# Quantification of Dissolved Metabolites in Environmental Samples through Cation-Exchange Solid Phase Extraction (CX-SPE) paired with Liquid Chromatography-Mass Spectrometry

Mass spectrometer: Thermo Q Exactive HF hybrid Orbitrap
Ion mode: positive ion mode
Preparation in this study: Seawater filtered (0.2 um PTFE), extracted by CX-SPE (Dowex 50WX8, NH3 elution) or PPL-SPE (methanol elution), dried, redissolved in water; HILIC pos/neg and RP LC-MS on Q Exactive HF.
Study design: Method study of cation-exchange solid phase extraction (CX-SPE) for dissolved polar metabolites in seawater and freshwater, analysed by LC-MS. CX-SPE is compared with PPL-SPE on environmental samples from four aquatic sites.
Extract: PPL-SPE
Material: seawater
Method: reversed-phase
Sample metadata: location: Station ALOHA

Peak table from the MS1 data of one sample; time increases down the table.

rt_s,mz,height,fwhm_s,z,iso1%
41,708.479,5.1e5,2,-,-
41,656.526,4.8e5,2,-,-
41,538.597,4.6e5,2,-,-
41,398.708,4.4e5,2,-,-
41,820.403,4.3e5,2,-,-
41,652.532,4.0e5,1,-,-
41,614.557,3.8e5,1,-,-
41,762.444,3.7e5,2,-,-
41,661.518,3.5e5,2,-,-
41,216.833,3.4e5,2,-,-
41,822.400,3.1e5,2,-,-
41,154.880,3.0e5,3,-,-
41,832.429,2.7e5,2,-,-
41,355.805,2.4e5,1,-,-
41,626.538,5.5e5,2,-,-
41,496.643,5.4e5,2,-,-
41,320.770,5.4e5,3,-,-
41,334.747,5.3e5,3,-,-
41,648.524,5.3e5,2,-,-
41,678.502,5.2e5,3,-,-
41,652.517,5.0e5,2,-,-
41,740.455,4.9e5,2,-,-
41,452.662,4.8e5,2,-,-
41,202.856,4.8e5,2,-,-
41,794.420,4.6e5,2,-,-
41,660.533,4.6e5,2,-,-
41,767.507,4.5e5,2,-,-
41,844.393,4.4e5,1,-,-
41,514.669,4.4e5,4,-,-
41,790.429,4.3e5,2,-,-
41,802.409,4.1e5,2,-,-
41,656.512,3.9e5,2,-,-
41,761.516,3.8e5,2,-,-
41,618.550,3.5e5,1,-,-
41,826.392,3.3e5,2,-,-
41,276.789,3.3e5,2,-,-
41,516.666,2.7e5,5,-,-
42,568.579,5.5e5,2,-,-
42,536.599,5.3e5,2,-,-
42,242.812,5.3e5,2,-,-
42,456.710,5.2e5,6,-,-
42,592.561,5.1e5,2,-,-
42,420.682,4.3e5,2,-,-
42,736.462,3.7e5,2,-,-
42,98.920,3.5e5,2,-,-
42,712.472,3.5e5,1,-,-
42,574.625,2.9e5,5,-,-
42,572.627,2.8e5,3,-,-
42,850.428,2.5e5,1,-,-
42,732.515,5.4e5,3,-,-
42,672.559,5.3e5,2,-,-
42,734.512,5.2e5,2,-,-
42,234.056,4.6e5,5,-,-
42,562.634,4.6e5,2,-,-
42,594.558,4.2e5,2,-,-
42,620.592,4.0e5,2,-,-
42,122.081,3.5e5,2,-,-
42,736.509,3.4e5,2,-,-
42,107.967,3.1e5,4,-,-
42,240.814,3.0e5,2,-,-
42,572.616,2.9e5,2,-,-
42,244.809,2.6e5,2,-,-
42,456.699,5.4e5,1,-,-
42,570.665,5.3e5,1,-,-
42,224.865,5.2e5,3,-,-
42,396.743,5.1e5,2,-,-
42,340.782,5.1e5,3,-,-
42,338.785,5.0e5,2,-,-
42,252.045,4.9e5,4,-,-
42,280.826,4.8e5,2,-,-
42,790.473,4.7e5,2,-,-
42,512.707,4.6e5,1,-,-
42,400.737,4.6e5,2,-,-
42,250.051,4.5e5,5,-,-
42,486.718,4.5e5,2,-,-
42,678.551,4.4e5,2,-,-
42,328.802,4.4e5,3,-,-
42,282.823,4.2e5,2,-,-
42,458.696,4.1e5,2,-,-
42,730.517,4.0e5,2,-,-
42,514.658,3.8e5,1,-,-
42,612.604,3.7e5,2,-,-
42,794.467,3.4e5,1,-,-
42,516.655,3.3e5,1,-,-
42,504.675,3.2e5,2,-,-
42,150.932,3.2e5,2,-,-
42,151.073,3.1e5,3,-,-
42,454.702,2.7e5,1,-,-
42,574.613,2.4e5,1,-,-
43,232.896,5.3e5,2,-,-
43,185.115,5.2e5,3,-,-
43,348.825,3.8e5,2,-,-
43,408.780,3.4e5,2,-,-
43,204.957,3.4e5,1,-,-
43,426.762,3.4e5,2,-,-
43,406.783,3.3e5,2,-,-
43,232.908,3.3e5,2,-,-
43,328.820,3.2e5,2,-,-
43,165.088,3.0e5,4,-,-
43,268.864,2.9e5,2,-,-
43,350.822,2.5e5,2,-,-
43,524.697,2.1e5,2,-,-
43,196.961,5.1e5,7,-,-
43,179.104,2.4e5,2,-,-
43,316.794,1.6e5,2,-,-
43,435.104,4.5e5,4,-,-
43,454.713,3.7e5,5,-,-
43,458.707,3.5e5,6,-,-
43,254.987,2.7e5,5,-,-
43,238.853,1.7e5,3,-,-
43,346.888,1.6e5,3,-,-
44,396.755,4.8e5,6,-,-
44,104.107,3.9e5,2,-,-
44,376.142,2.4e5,2,-,-
44,394.818,2.2e5,3,-,-
44,209.583,1.8e5,2,-,-
44,364.724,1.7e5,2,-,-
44,544.590,1.6e5,1,-,-
44,460.704,1.3e5,1,-,-
44,122.071,5.4e5,2,-,-
44,136.022,4.8e5,9,-,-
44,148.061,3.5e5,2,-,-
44,354.770,1.4e5,2,-,-
44,129.023,1.4e5,8,-,-
44,338.856,1.4e5,3,-,-
44,289.833,1.3e5,2,-,-
44,270.964,1.3e5,5,-,-
44,162.112,1.3e5,3,-,-
44,284.849,1.2e5,3,-,-
44,180.894,4.1e5,6,-,-
44,166.916,3.2e5,4,-,-
44,128.980,2.9e5,5,-,-
44,336.859,2.7e5,4,-,-
44,396.815,1.6e5,3,-,-
44,176.128,1.5e5,2,-,-
44,123.079,1.2e5,2,-,-
44,238.820,1.2e5,3,-,-
44,115.076,3.7e5,8,-,-
44,268.872,3.5e5,5,-,-
44,278.901,3.3e5,3,-,-
44,111.010,2.1e5,8,-,-
44,174.953,2.0e5,10,-,-
44,326.831,1.2e5,4,-,-
44,364.810,1.2e5,4,-,-
44,298.900,1.2e5,4,-,-
44,94.019,8.5e4,5,-,-
44,152.032,6.9e4,7,-,-
45,172.956,5.3e5,10,-,-
45,126.137,4.4e5,2,-,-
45,251.940,3.9e5,6,-,-
45,126.983,3.6e5,5,-,-
45,124.087,3.3e5,7,-,-
45,129.091,3.0e5,11,-,-
45,111.081,1.9e5,31,-,-
45,270.869,1.8e5,5,-,-
45,222.570,1.6e5,2,-,-
45,267.918,1.6e5,7,-,-
45,296.812,1.5e5,3,-,-
45,442.748,1.1e5,2,-,-
45,210.913,1.0e5,2,-,-
45,101.060,3.7e5,15,-,-
45,228.924,3.7e5,6,-,-
45,97.029,2.6e5,13,-,-
45,173.030,2.2e5,10,-,-
45,306.852,2.0e5,6,-,-
45,284.870,1.8e5,3,-,-
45,444.745,1.4e5,4,-,-
45,328.828,9.5e4,4,-,-
45,281.105,7.7e4,2,-,-
45,217.068,3.8e5,5,-,-
45,119.992,2.3e5,4,-,-
45,206.139,2.0e5,5,-,-
45,144.102,1.9e5,9,-,-
45,226.891,1.2e5,9,-,-
45,131.930,1.2e5,10,-,-
45,305.084,1.1e5,3,-,-
45,239.095,1.1e5,7,-,-
45,115.948,8.1e4,3,-,-
46,100.937,1.9e5,5,-,-
46,157.122,1.7e5,15,-,-
46,165.988,1.5e5,4,-,-
46,94.006,1.2e5,9,-,-
46,163.001,1.2e5,2,-,-
46,180.381,1.1e5,2,-,-
46,181.645,1.0e5,2,-,-
46,247.079,8.4e4,2,-,-
46,213.077,2.3e5,11,-,-
46,229.958,1.8e5,10,-,-
46,175.913,1.5e5,6,-,-
46,103.051,1.1e5,8,-,-
46,153.127,1.0e5,9,-,-
46,349.111,9.9e4,6,-,-
46,171.006,7.5e4,8,-,-
46,363.126,7.1e4,2,-,-
46,124.044,3.5e5,8,-,-
46,192.123,3.1e5,6,-,-
46,323.091,1.3e5,9,-,-
46,180.574,1.2e5,2,-,-
46,214.943,1.2e5,5,-,-
46,99.532,1.1e5,9,-,-
